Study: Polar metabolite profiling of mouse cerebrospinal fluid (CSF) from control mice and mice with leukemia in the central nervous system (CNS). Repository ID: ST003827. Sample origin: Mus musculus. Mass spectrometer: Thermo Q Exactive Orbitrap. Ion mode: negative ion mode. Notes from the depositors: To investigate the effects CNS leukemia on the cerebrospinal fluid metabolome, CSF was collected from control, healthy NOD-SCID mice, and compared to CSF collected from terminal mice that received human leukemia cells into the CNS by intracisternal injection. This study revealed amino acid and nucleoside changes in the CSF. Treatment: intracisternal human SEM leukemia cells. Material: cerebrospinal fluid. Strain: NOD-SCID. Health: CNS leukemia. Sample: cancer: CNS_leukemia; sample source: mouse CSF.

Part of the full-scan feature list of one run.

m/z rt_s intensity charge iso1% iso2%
163.025 624 5.4e7 - - -
401.058 624 4.4e7 1 15 3
419.069 624 3.2e7 1 14 4
383.048 624 3.0e7 1 13 3
165.041 624 2.3e7 - - -
257.982 624 6.3e6 - - -
381.049 624 5.4e6 - - -
191.020 625 2.4e8 1 7 1
130.023 625 1.5e7 - - -
116.035 625 7.4e6 - - -
147.030 627 2.2e8 1 5 1
87.009 627 5.1e7 1 4 -
111.009 627 4.1e7 1 6 -
100.040 627 2.2e7 - - -
85.030 627 1.3e7 1 5 -
83.014 627 6.2e6 - - -
399.043 628 8.6e6 1 14 -
129.019 628 2.7e8 - - -
425.039 628 5.3e7 1 14 -
101.024 628 3.3e7 1 4 -
99.009 628 3.1e7 - - -
417.053 628 7.7e6 1 13 -
407.028 630 5.3e7 - - -
163.025 630 1.7e8 - - -
135.030 630 7.8e7 - - -
406.032 630 1.4e7 - - -
424.042 630 1.3e7 - - -
111.009 632 3.9e7 - - -
127.004 632 1.7e7 1 7 -
116.035 632 9.0e6 - - -
408.032 633 7.4e6 - - -
207.015 633 2.0e8 1 7 2
423.023 633 9.5e7 1 14 -
75.009 633 9.0e7 1 2 -
105.019 633 7.5e7 - - -
415.037 633 3.8e7 1 14 2
422.027 633 2.4e7 - - -
245.972 633 1.7e7 1 9 4
164.028 633 1.2e7 - - -
83.014 633 5.8e6 - - -
394.966 636 2.8e7 1 15 8
105.019 640 2.0e8 - - -
394.032 640 5.5e6 - - -
135.030 641 6.6e7 - - -
377.018 642 2.2e7 1 14 3
395.028 642 2.1e7 1 15 3
376.021 642 5.8e6 - - -
96.970 643 1.7e7 - - -
101.025 643 1.5e7 - - -
94.981 643 1.0e7 - - -
103.004 643 6.1e6 - - -
177.004 644 5.3e7 1 6 1
355.016 646 6.9e6 - - -
105.019 646 3.5e8 1 3 1
363.002 646 2.9e8 - - -
362.006 646 7.2e7 - - -
96.970 648 2.0e7 - - -
101.024 648 1.2e7 - - -
364.005 649 3.3e7 1 27 3
319.012 650 6.7e6 1 10 3
422.039 652 9.8e6 1 14 -
133.014 652 3.7e7 1 5 -
170.994 652 2.5e7 1 7 -
192.052 652 1.5e7 1 6 -
349.023 652 1.1e7 1 11 -
100.040 652 1.0e7 - - -
179.056 654 2.0e7 1 6 -
106.996 654 1.6e7 - - -
135.030 657 1.8e8 - - -
393.013 659 1.6e8 1 13 3
392.016 659 3.9e7 - - -
123.999 659 7.8e6 - - -
217.035 659 7.7e6 1 9 -
311.062 665 1.2e7 1 12 4
135.030 665 1.3e9 1 5 1
207.015 665 3.1e8 1 7 2
415.038 665 1.5e7 1 16 -
379.033 665 1.3e7 1 12 -
88.988 665 6.5e6 - - -
437.019 666 6.3e6 1 16 6
135.035 667 8.7e6 - - -
135.034 667 7.8e6 - - -
423.023 671 4.8e8 1 14 4
422.027 671 1.2e8 - - -
456.993 671 5.1e6 - - -
273.025 673 1.2e7 1 11 -
88.988 675 7.8e6 - - -
89.024 676 8.9e6 - - -
394.966 681 3.9e7 1 15 8
145.014 683 1.1e7 - - -
123.999 684 8.6e6 - - -
334.011 694 2.2e7 - - -
335.007 695 9.1e7 1 10 3
246.990 695 2.1e7 1 7 2
118.999 695 1.1e8 1 3 1
123.999 695 1.0e7 - - -
234.062 695 5.0e6 1 7 -
165.041 697 7.7e6 - - -
335.073 699 5.2e6 1 15 4
106.996 702 2.0e7 - - -
